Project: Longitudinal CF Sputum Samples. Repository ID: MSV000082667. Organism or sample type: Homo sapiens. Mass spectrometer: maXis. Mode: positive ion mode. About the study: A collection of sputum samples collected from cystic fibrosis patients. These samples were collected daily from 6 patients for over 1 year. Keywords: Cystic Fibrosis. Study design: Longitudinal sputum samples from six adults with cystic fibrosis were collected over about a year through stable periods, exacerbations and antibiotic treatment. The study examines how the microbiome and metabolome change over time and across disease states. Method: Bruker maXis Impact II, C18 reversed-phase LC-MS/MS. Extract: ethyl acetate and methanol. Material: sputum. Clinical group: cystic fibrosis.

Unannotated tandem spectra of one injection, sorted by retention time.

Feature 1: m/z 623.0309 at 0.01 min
393.962 22
476.002 12
477.981 15
540.007 74
558.007 13
623.033 100

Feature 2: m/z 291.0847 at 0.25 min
123.043 46
174.031 15
201.074 26
229.061 46
230.069 27
233.054 51
245.053 65
246.056 16
247.032 16
257.049 51
261.043 100
262.048 16
275.056 67
291.083 24

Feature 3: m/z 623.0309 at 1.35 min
190.972 10
245.953 10
289.946 12
314.878 9
331.949 18
333.986 9
413.985 31
415.962 18
475.995 31
477.980 20
495.998 13
540.009 100
558.012 25
623.027 60

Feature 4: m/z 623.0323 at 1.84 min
110.099 8
248.983 13
271.938 9
371.960 13
393.969 21
415.970 24
428.124 8
455.979 14
476.005 13
477.990 16
540.002 66
541.129 10
558.010 18
623.029 100

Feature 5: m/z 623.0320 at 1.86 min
184.961 18
411.969 19
413.974 18
415.964 29
455.980 29
457.979 16
475.990 36
477.984 66
520.020 16
540.009 100
541.013 32
558.004 26
559.018 19
623.033 100

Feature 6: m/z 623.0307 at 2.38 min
105.990 14
267.940 15
300.008 16
309.953 23
311.944 19
321.355 14
393.974 36
475.990 26
477.984 57
478.986 22
540.003 98
541.006 21
558.021 46
623.035 100

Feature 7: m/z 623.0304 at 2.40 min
187.959 16
289.954 13
328.955 14
415.976 30
416.965 20
455.996 24
457.978 14
475.991 13
476.098 18
478.000 25
540.003 100
541.006 13
558.008 34
623.030 92

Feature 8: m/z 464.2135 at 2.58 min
84.051 28
86.101 34
110.074 49
120.082 100
129.105 65
136.077 39
152.060 43
195.080 54
196.064 31
207.114 96
208.118 49
213.086 74
235.104 32
245.092 30

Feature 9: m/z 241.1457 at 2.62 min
84.085 35
85.085 9
91.057 7
103.057 49
104.061 9
120.082 100
121.084 13
129.104 24
130.087 11
147.110 8
181.099 6
193.102 5
209.102 7
226.120 7

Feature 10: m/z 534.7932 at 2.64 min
127.087 61
129.105 17
155.083 100
167.119 15
224.146 13
244.133 25
252.134 49
360.702 16
380.235 17
409.229 17
457.759 58
458.256 27
477.276 19
534.797 38

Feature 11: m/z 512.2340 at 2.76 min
110.074 100
116.072 100
201.119 14
229.156 27
239.116 23
247.129 14
249.096 22
256.126 17
267.110 26
268.160 15
275.127 17
325.185 26
341.150 13
439.161 20

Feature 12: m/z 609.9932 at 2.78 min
116.071 19
216.094 16
217.118 100
219.078 24
245.075 28
332.164 50
333.177 20
365.193 14
400.218 15
491.176 15
532.947 19
579.940 15
607.335 15
610.002 28

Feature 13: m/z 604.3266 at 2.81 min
104.056 16
129.106 18
175.092 20
185.060 17
201.124 19
203.085 28
217.118 100
229.153 17
291.143 26
473.218 16
564.301 24
583.812 16
594.304 16
604.328 43

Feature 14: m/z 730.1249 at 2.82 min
127.092 15
155.083 22
156.086 10
244.129 100
245.133 21
252.133 19
253.137 10
271.110 8
331.158 26
349.186 10
474.254 8
481.280 12
483.259 9
727.300 9

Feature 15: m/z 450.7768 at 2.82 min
84.086 27
86.101 33
104.055 28
116.074 26
129.104 100
136.079 30
147.114 25
166.086 24
201.124 27
203.086 45
217.120 96
240.130 29
286.137 26
449.203 25

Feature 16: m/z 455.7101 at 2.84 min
86.099 35
104.055 31
116.076 26
129.106 40
157.138 25
175.089 35
203.087 59
215.139 29
217.117 100
229.157 52
240.171 26
263.142 26
316.127 28
316.179 21

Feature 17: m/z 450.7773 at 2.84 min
101.076 24
120.083 31
129.103 100
136.077 24
201.122 23
203.088 76
217.119 53
226.081 24
226.156 39
229.154 25
240.132 27
253.115 28
414.242 23
450.777 44

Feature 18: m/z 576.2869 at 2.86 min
110.074 14
129.104 7
199.178 4
201.126 6
229.117 5
229.151 7
248.120 8
314.166 4
320.169 10
321.174 7
348.167 20
349.169 7
471.237 6
576.284 100

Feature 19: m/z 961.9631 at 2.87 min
482.248 6
600.310 7
652.303 7
654.278 8
685.298 6
746.431 6
751.933 7
806.440 7
840.981 7
842.375 7
935.241 7
958.815 6
959.374 6
961.960 100

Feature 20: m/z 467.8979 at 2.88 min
120.083 19
129.104 32
173.093 19
199.178 21
203.063 27
217.082 16
231.061 21
245.073 22
258.154 100
276.155 57
389.237 24
456.251 52
457.254 23
460.272 34

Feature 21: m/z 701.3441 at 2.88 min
229.155 13
296.137 6
343.158 6
407.191 8
425.230 5
438.165 6
455.182 21
456.191 8
473.201 18
498.245 6
698.349 16
698.843 13
699.345 5
701.346 100

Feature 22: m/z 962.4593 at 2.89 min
244.134 6
487.212 5
543.228 6
595.173 5
632.278 8
705.195 5
772.495 5
774.805 5
804.007 7
915.989 5
953.463 5
959.397 5
959.956 7
962.461 100

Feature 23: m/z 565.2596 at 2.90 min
120.084 29
129.102 17
173.125 18
199.108 22
201.122 21
207.113 100
208.118 17
217.119 85
235.104 25
269.161 15
291.146 17
297.108 45
314.136 16
489.195 14

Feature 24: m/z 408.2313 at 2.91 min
84.084 20
110.074 29
129.105 32
136.081 27
145.097 31
183.110 18
195.108 12
201.123 100
209.095 12
223.110 11
226.116 15
241.136 14
244.091 17
386.177 14

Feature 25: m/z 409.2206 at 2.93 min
86.099 34
110.073 23
120.083 45
129.104 66
145.101 23
159.093 24
201.124 100
202.128 25
209.105 20
226.117 31
237.137 20
356.177 30
365.148 21
386.174 26

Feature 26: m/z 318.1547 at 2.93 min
84.049 12
84.084 25
110.078 27
116.072 13
120.084 28
129.105 100
155.116 11
166.085 11
169.097 12
170.058 28
173.130 33
188.072 31
204.136 14
240.134 17

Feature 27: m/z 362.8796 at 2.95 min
86.101 100
110.075 82
120.083 68
129.105 74
132.085 27
141.107 35
156.082 26
159.093 39
197.128 28
201.124 64
215.139 74
231.126 31
247.113 31
298.135 27

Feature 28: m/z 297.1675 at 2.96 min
83.066 6
84.085 11
103.059 10
110.072 10
120.083 100
129.106 32
130.092 8
136.075 7
170.062 7
209.091 7
210.094 8
226.118 8
228.136 11
237.105 8

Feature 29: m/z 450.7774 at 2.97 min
84.084 41
86.101 27
129.105 100
136.078 53
173.129 38
201.124 44
203.102 27
217.117 26
240.134 33
246.181 24
253.119 23
286.139 37
414.231 28
450.779 36

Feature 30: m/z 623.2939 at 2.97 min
129.104 22
201.123 11
229.119 12
230.082 13
240.134 11
242.150 14
258.143 12
437.245 11
507.199 12
572.771 25
573.276 27
621.292 17
621.358 16
623.293 100

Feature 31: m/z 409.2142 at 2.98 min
84.083 34
110.074 29
116.074 21
120.084 29
129.105 58
136.077 34
147.112 21
201.124 100
209.101 33
215.140 23
223.114 21
226.118 27
243.140 21
251.104 27

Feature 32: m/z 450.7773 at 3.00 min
84.085 39
86.101 16
129.105 100
173.127 15
201.123 15
229.159 14
240.135 33
246.179 27
286.140 18
299.208 15
397.206 18
399.225 16
414.228 30
450.777 79

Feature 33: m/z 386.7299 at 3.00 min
84.087 31
86.101 35
110.073 26
116.073 27
120.083 25
129.104 67
143.120 78
201.122 100
239.147 62
240.132 24
246.182 30
257.164 23
311.209 23
357.209 41

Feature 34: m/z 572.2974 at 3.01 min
203.106 20
227.176 37
229.154 100
230.163 17
231.099 24
248.122 56
291.144 61
292.150 18
326.239 18
328.237 21
347.187 19
464.720 23
507.254 17
507.778 17

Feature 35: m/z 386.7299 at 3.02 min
86.100 21
110.076 28
120.083 16
129.105 60
136.082 14
143.119 70
171.115 25
201.123 100
215.143 16
229.120 16
239.152 31
240.136 26
246.182 47
357.215 23

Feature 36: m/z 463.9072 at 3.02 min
110.074 62
120.084 19
129.104 22
136.075 26
199.108 18
199.178 21
201.121 32
215.139 100
216.095 26
228.131 19
249.127 16
267.110 42
354.170 41
454.233 33

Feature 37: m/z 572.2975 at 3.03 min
129.104 27
227.176 43
229.154 100
231.097 36
248.123 77
291.144 96
292.147 32
347.191 29
416.193 25
442.227 37
450.780 31
456.212 33
464.715 31
507.268 38

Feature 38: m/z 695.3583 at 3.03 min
110.073 7
215.138 25
274.099 7
316.144 6
349.182 6
459.223 6
573.828 7
597.339 10
682.375 7
692.320 17
692.354 16
693.292 11
693.327 18
695.353 100

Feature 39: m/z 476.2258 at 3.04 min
84.050 9
86.100 21
120.084 11
129.104 25
157.137 10
185.128 11
187.071 12
197.128 12
201.124 100
215.140 11
233.150 13
243.135 27
245.078 24
291.142 27

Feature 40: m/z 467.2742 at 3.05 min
86.101 49
110.074 21
116.072 24
120.083 28
129.105 46
199.181 100
201.122 45
205.099 22
215.140 58
216.141 21
227.176 36
229.153 27
230.114 30
379.202 23

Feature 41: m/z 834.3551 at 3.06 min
197.047 9
274.091 100
292.101 23
413.187 10
465.203 9
603.296 16
604.346 9
695.364 12
696.379 10
714.869 10
720.377 31
721.375 12
808.453 9
830.365 15

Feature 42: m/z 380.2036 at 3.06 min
110.072 67
116.076 19
120.082 94
129.105 84
136.079 22
141.104 27
143.120 17
166.061 20
187.112 20
201.122 100
214.134 22
235.108 63
263.138 73
357.220 21

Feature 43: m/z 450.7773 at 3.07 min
84.085 37
129.105 100
201.123 18
239.150 21
240.134 52
246.180 35
286.138 35
299.207 16
368.226 13
371.229 12
397.210 18
414.233 34
442.266 17
450.777 59

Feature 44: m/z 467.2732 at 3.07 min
86.100 27
102.060 12
110.074 25
120.084 13
129.103 23
136.078 23
199.180 100
200.183 17
201.125 24
215.138 24
227.173 24
230.114 29
278.154 12
379.205 19

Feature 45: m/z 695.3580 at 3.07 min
215.140 10
217.113 9
437.185 6
450.774 7
451.280 7
481.211 13
509.718 7
515.241 7
564.197 9
661.300 7
692.295 9
692.345 18
693.330 9
695.356 100

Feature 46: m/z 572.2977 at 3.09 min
120.083 22
129.105 42
203.101 46
229.154 100
231.097 32
245.073 20
291.144 56
416.188 23
424.214 21
442.234 50
455.713 18
456.208 19
464.721 36
507.270 30

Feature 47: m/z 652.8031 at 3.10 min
102.055 8
129.107 14
147.114 7
204.086 7
217.117 10
226.118 14
229.157 7
235.024 9
242.153 8
360.162 7
650.995 8
651.051 9
651.300 24
652.801 100

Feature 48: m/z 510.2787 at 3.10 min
84.048 20
86.101 35
110.075 25
129.104 60
133.063 45
197.127 30
203.087 42
217.082 22
223.154 60
229.118 22
240.131 32
242.152 19
251.148 100
361.203 25

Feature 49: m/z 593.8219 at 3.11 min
86.100 27
101.074 23
129.107 22
183.111 34
215.138 25
229.117 100
230.123 21
285.154 21
406.237 25
440.245 22
526.772 24
535.285 56
535.781 25
593.828 28

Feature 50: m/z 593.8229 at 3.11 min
118.085 24
129.105 67
201.123 26
215.140 24
229.118 100
230.114 27
312.126 26
370.247 25
397.725 34
406.737 32
415.245 27
443.220 25
483.321 35
593.819 43

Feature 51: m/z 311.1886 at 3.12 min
110.073 77
112.089 17
120.082 18
129.106 49
157.137 15
162.103 23
163.103 16
166.063 52
181.109 32
207.124 53
209.102 41
235.118 100
236.121 36
295.142 18

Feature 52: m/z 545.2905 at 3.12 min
86.100 31
120.083 35
129.104 43
143.120 77
147.079 50
171.113 100
173.128 34
187.108 30
197.126 24
201.123 47
215.136 28
229.115 39
242.149 23
286.139 93

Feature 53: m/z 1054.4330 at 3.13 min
129.104 7
188.089 6
366.134 8
487.330 7
545.224 6
545.297 7
666.276 8
703.281 7
772.445 7
920.817 6
999.818 10
1036.439 7
1052.489 8
1054.431 100

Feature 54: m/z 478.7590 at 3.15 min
120.081 57
129.103 61
136.077 88
159.074 100
159.092 54
170.059 66
183.113 52
223.159 62
229.155 42
231.096 53
251.147 43
279.134 43
377.214 43
385.253 66

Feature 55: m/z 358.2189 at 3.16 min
84.084 17
86.101 21
110.075 17
129.104 45
141.104 17
170.062 15
173.130 14
200.140 22
201.124 100
213.123 21
229.120 15
239.150 35
240.134 37
246.178 41

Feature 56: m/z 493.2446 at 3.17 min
120.084 27
136.079 26
166.088 33
199.071 21
201.124 19
219.131 27
227.104 26
228.138 30
249.124 21
263.138 100
264.140 26
324.152 41
363.163 20
376.197 32

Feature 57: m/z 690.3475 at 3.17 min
185.128 15
215.139 23
233.093 22
251.103 22
268.130 14
270.143 32
286.143 17
357.181 15
387.226 44
417.178 20
435.191 100
436.191 17
506.224 34
690.340 24

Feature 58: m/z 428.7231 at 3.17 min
120.083 25
129.106 27
157.097 34
157.133 22
173.131 26
185.093 23
201.123 51
203.142 27
215.140 31
223.154 25
227.103 40
229.119 33
247.109 100
251.150 24

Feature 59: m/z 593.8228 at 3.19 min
183.115 28
229.118 100
230.118 31
247.128 34
397.730 30
406.738 27
461.758 22
470.763 33
471.264 23
483.326 50
526.778 33
535.282 64
535.781 28
593.823 70

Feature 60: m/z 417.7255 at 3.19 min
110.074 41
120.083 78
129.103 39
143.120 56
159.118 36
187.144 42
199.182 35
207.111 43
217.118 100
225.171 89
229.120 40
284.128 54
297.110 36
357.224 79

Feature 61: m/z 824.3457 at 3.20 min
227.104 28
296.123 50
326.168 53
349.150 33
395.190 32
457.266 80
478.189 36
526.282 61
576.168 41
595.279 55
693.245 48
708.343 29
726.364 75
824.340 100

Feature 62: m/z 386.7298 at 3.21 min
86.101 36
101.075 10
129.104 53
143.120 100
144.123 12
171.113 16
201.124 71
229.117 14
239.150 35
240.134 47
246.181 32
356.227 15
357.210 19
374.240 10

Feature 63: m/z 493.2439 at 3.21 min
118.089 19
156.079 27
171.078 20
201.122 22
216.097 21
219.133 31
227.102 35
315.164 20
316.155 19
324.154 100
325.157 22
376.200 53
376.699 32
437.240 53

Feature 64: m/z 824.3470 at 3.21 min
296.125 27
326.170 47
395.192 33
457.268 48
478.197 26
526.283 46
549.266 34
595.271 58
675.244 22
676.239 21
693.253 46
694.258 27
726.370 37
824.341 100

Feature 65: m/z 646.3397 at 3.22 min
129.102 24
130.053 21
147.078 43
173.129 100
201.123 82
218.114 45
229.115 28
300.156 18
313.146 17
314.206 30
315.129 25
333.140 38
429.233 38
500.278 22

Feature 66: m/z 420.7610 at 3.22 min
86.099 55
120.081 100
129.103 40
147.114 51
199.179 81
201.124 42
217.119 67
221.126 35
225.171 41
284.123 73
297.109 36
307.677 45
331.138 32
397.206 37

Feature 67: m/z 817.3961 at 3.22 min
229.115 15
229.152 20
369.176 23
387.192 16
399.188 18
401.201 100
403.178 32
428.211 11
586.278 36
587.285 17
700.336 17
813.381 14
814.428 18
815.425 22

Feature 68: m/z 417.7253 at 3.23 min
84.084 16
120.083 37
129.105 14
157.110 17
183.149 15
199.109 29
217.116 100
225.170 40
284.125 21
297.108 25
340.196 14
357.224 36
358.224 17
408.717 14

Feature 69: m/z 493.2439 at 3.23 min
171.076 46
189.087 46
199.072 27
201.124 25
216.096 28
219.133 57
227.102 30
296.123 23
315.165 24
324.155 100
376.200 53
376.693 22
437.238 36
476.249 22

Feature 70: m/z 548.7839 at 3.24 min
143.119 33
171.113 18
199.181 100
201.126 20
203.101 28
215.142 20
227.176 42
231.099 39
244.170 19
286.145 40
302.131 19
325.184 24
482.256 24
539.322 21

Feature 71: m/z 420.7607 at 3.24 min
86.101 25
120.084 48
129.106 54
136.079 21
143.120 31
147.118 21
155.084 38
199.181 77
217.115 41
218.152 23
226.119 20
284.124 100
307.678 38
397.206 38

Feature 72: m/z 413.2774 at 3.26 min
84.088 30
86.100 32
87.101 23
120.083 43
127.091 24
129.104 100
156.078 21
199.180 23
226.155 31
229.154 34
232.126 19
240.128 22
283.173 23
364.253 18

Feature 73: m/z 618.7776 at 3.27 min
102.059 53
116.072 69
143.118 79
166.089 63
213.158 61
229.124 56
244.091 65
263.136 100
286.139 56
353.181 60
359.116 50
486.217 71
616.256 60
618.775 56

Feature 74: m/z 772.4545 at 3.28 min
129.104 6
201.124 7
239.151 7
240.134 14
246.180 12
257.163 9
286.137 30
356.229 10
357.209 10
371.228 13
374.239 15
399.223 12
527.282 11
772.454 100

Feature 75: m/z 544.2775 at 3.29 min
173.089 12
183.149 16
188.069 100
189.076 12
199.181 15
201.121 17
205.096 39
215.142 11
243.131 11
302.128 11
396.874 16
405.870 45
406.202 22
544.274 29

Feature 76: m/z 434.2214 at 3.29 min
110.073 52
120.083 57
129.103 56
136.076 17
143.119 19
181.059 25
199.069 15
215.138 24
227.100 16
263.137 100
264.139 14
294.176 16
351.249 15
434.219 42

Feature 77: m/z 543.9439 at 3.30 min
84.084 12
120.083 20
129.105 14
159.094 20
173.093 14
183.149 27
188.071 100
201.124 17
205.098 34
215.138 16
272.133 16
396.873 15
405.866 30
406.201 17

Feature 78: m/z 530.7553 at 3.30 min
110.072 49
120.084 100
166.086 36
203.064 35
215.139 47
229.116 49
235.112 59
263.103 59
273.135 43
276.040 45
277.117 37
300.153 45
342.199 44
472.217 37

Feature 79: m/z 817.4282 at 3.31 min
181.095 22
294.180 30
369.178 22
441.229 43
482.260 32
500.268 31
512.266 23
629.346 100
630.350 45
700.353 36
799.409 19
815.411 66
815.917 61
817.423 84

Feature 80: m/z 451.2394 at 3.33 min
116.073 23
120.082 20
129.105 15
159.092 41
173.128 100
174.129 13
201.122 19
203.102 15
254.111 20
272.124 17
298.152 14
387.186 37
448.767 17
449.271 13

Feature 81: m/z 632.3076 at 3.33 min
129.104 71
136.078 68
186.123 50
197.127 67
201.122 29
215.140 91
225.122 30
241.082 32
242.149 29
243.133 100
259.090 48
354.164 79
372.175 49
390.181 31

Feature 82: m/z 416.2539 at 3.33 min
84.086 31
110.075 49
112.088 26
120.082 36
129.104 64
143.119 51
156.078 63
181.098 35
200.139 25
201.121 28
242.195 30
270.192 37
355.283 44
383.275 100

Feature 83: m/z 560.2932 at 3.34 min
101.075 37
188.069 100
200.104 31
200.137 38
201.121 42
205.097 29
215.140 33
228.132 68
229.119 29
260.160 31
299.171 53
315.128 41
331.197 44
544.270 42

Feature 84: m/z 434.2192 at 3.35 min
110.073 48
120.082 18
129.105 50
136.078 8
166.063 8
223.158 8
226.118 9
244.131 8
251.147 14
263.139 100
264.138 13
289.156 9
355.157 10
434.216 35

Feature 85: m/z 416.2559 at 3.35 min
86.100 47
110.073 47
129.104 37
155.084 28
156.077 77
157.111 26
188.073 30
200.139 40
270.189 42
284.120 49
284.171 28
300.156 30
355.279 100
383.272 100

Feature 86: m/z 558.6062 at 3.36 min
120.083 17
173.128 27
188.071 100
200.140 20
202.128 20
205.094 43
228.137 25
230.112 25
255.107 17
329.145 17
405.865 34
434.733 17
544.267 42
555.854 17

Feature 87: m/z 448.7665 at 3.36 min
120.082 17
129.103 20
132.103 21
159.093 17
173.129 60
201.124 74
215.137 18
219.133 36
229.118 30
302.164 26
327.703 12
392.222 50
392.726 19
448.766 100

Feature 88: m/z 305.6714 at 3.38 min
110.074 100
111.078 23
120.087 9
148.089 9
153.101 12
166.067 9
178.136 9
185.161 10
223.158 13
241.110 18
252.080 12
269.104 25
269.159 31
272.130 9

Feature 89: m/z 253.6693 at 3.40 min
84.084 25
85.089 8
92.053 19
93.060 21
99.057 12
108.047 100
120.081 60
129.105 72
146.071 10
147.081 14
147.114 8
156.013 68
157.014 8
160.088 21

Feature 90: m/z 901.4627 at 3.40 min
402.202 31
429.230 24
454.257 34
482.255 26
500.268 25
569.293 28
610.315 23
628.323 36
715.364 40
768.389 57
769.381 52
786.394 99
787.400 54
901.455 100

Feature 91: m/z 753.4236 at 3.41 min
188.106 7
215.139 12
233.151 13
326.200 7
332.165 8
350.224 7
367.162 6
452.250 8
467.293 7
519.308 6
654.368 6
750.304 8
751.405 9
753.425 100
